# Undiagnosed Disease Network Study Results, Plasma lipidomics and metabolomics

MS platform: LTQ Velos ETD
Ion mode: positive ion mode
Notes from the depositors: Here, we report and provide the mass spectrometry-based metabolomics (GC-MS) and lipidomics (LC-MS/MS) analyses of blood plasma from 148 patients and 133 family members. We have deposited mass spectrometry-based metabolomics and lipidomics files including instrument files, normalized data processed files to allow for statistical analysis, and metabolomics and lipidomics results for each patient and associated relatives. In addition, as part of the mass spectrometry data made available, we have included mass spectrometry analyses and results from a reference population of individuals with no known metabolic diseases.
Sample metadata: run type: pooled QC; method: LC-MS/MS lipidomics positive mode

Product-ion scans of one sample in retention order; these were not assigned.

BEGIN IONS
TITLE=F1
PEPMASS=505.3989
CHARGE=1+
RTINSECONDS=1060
265.3143 11
266.1878 26
267.2720 6
333.2325 5
445.3014 12
446.3434 14
447.3269 8
449.4147 8
475.6686 5
486.3458 7
487.3825 65
488.3867 10
496.7830 100
497.4262 19
END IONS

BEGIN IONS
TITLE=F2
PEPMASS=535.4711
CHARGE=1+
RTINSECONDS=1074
121.0785 7
123.0989 7
135.1074 11
137.1061 5
151.1857 3
165.2045 2
191.1484 12
209.1436 46
235.1983 5
253.2500 38
265.2104 6
461.4006 7
527.0775 3
535.4659 100
END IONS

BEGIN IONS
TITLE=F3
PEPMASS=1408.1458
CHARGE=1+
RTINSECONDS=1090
703.6748 87
704.5764 100
705.5118 23
886.7094 53
887.6361 75
888.5701 21
END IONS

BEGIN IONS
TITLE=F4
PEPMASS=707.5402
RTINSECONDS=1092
184.0557 100
185.0745 23
186.0658 13
689.6550 4
END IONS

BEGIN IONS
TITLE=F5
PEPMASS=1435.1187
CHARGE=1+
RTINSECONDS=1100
703.5890 54
732.5861 77
746.5992 8
915.6327 100
END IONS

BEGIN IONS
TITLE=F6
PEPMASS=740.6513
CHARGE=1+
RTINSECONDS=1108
184.0127 100
185.0326 18
186.0593 7
599.5294 5
722.6746 13
END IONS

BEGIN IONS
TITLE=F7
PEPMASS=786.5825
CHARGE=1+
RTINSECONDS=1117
184.0734 100
185.0769 39
186.0777 39
187.0812 8
END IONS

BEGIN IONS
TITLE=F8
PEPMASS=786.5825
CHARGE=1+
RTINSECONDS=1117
184.0268 100
185.0322 37
186.0419 31
187.0242 5
645.5024 7
743.4434 10
END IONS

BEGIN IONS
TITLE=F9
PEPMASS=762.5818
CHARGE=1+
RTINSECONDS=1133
184.0734 100
185.0769 43
186.0776 44
187.0813 10
END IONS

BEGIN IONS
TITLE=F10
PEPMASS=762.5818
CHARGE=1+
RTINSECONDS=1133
184.0740 100
185.0715 50
186.0617 45
187.0256 11
END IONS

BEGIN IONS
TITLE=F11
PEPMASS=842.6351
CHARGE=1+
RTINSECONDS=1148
146.9814 23
184.0734 100
192.0992 5
204.0010 6
315.7328 6
367.9789 10
440.9423 5
569.8115 5
637.5235 11
651.3014 5
659.5002 75
758.5108 5
783.4860 11
END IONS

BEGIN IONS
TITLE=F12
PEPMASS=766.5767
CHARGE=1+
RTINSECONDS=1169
184.0862 100
526.3773 11
625.5530 37
END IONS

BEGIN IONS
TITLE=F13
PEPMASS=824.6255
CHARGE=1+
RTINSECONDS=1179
184.0175 81
185.0940 19
682.8317 7
764.4469 13
765.5196 100
766.5640 61
807.5021 4
END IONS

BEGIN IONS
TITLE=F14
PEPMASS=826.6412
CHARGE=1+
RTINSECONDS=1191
184.1196 20
309.2851 5
627.8580 5
694.8934 7
764.7488 7
765.5071 6
766.6016 11
767.6066 55
768.6722 100
795.7129 7
796.6821 5
803.6442 5
809.8298 15
818.1075 8
END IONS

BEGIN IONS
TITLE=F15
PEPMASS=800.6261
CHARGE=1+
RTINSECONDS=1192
184.0363 78
184.9858 15
464.4297 8
676.6267 5
741.4793 8
742.6134 100
771.3752 14
END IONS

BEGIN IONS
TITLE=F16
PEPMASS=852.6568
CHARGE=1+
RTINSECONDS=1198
668.8198 4
669.6469 17
721.8843 5
792.8063 16
793.6794 67
794.6823 100
795.5304 10
816.8611 6
818.7507 5
822.6890 4
834.8658 11
835.6639 5
END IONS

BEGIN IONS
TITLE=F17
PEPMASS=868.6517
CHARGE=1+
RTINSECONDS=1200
94.0420 4
109.1008 6
184.0732 100
307.2635 30
309.2766 6
402.1715 5
563.9667 5
602.6764 5
678.4497 5
678.5195 4
END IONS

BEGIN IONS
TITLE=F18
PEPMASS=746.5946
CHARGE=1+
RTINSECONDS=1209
184.0548 100
185.0166 23
186.0056 7
605.4780 7
623.5912 4
703.4694 55
END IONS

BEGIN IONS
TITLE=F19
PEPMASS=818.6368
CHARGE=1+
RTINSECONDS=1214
184.1045 18
759.6536 13
760.6760 100
END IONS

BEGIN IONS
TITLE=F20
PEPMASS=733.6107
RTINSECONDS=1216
184.0731 100
185.0767 28
186.0775 11
END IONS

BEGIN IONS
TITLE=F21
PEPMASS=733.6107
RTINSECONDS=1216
184.0334 100
185.0405 28
186.0214 10
715.6642 19
END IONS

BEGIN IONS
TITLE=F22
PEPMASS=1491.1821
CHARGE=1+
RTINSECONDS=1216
731.6373 54
760.6311 78
774.6199 8
943.6884 100
END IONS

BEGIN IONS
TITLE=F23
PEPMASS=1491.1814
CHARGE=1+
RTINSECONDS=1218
714.7551 4
731.5927 31
732.6353 58
733.6606 24
760.6172 43
761.6223 87
762.6188 42
775.7353 10
776.6633 7
943.6873 46
944.6855 100
945.6633 60
END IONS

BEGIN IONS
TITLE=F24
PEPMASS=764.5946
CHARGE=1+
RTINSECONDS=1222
184.0732 100
185.0768 45
186.0776 45
187.0811 10
END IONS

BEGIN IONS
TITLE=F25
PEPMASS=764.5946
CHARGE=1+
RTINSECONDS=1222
184.0729 100
185.0507 48
186.0523 55
187.0441 13
637.0484 4
END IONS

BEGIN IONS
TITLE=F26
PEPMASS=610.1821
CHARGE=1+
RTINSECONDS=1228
147.0656 9
149.0448 10
221.0843 35
239.0949 6
266.9990 19
281.0511 24
285.0096 13
299.0619 8
326.9655 4
355.0700 100
400.9845 16
415.0369 10
END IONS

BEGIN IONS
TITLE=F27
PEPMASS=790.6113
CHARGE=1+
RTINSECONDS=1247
184.0733 100
185.0769 39
186.0776 37
187.0813 7
END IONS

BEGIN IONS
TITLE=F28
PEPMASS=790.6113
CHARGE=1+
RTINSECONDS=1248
184.0315 100
185.0215 48
186.0389 36
186.9633 6
END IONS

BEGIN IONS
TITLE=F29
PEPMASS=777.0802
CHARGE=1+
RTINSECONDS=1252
184.0486 100
185.0170 22
186.0070 10
387.2764 19
390.2535 72
416.2917 9
418.3734 6
635.5369 5
652.6339 7
758.6025 16
END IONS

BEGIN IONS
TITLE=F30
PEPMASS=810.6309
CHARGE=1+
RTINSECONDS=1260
184.1306 91
185.0568 6
626.6118 16
627.5759 5
749.6544 9
750.6197 100
751.6008 32
791.6975 8
792.7398 10
END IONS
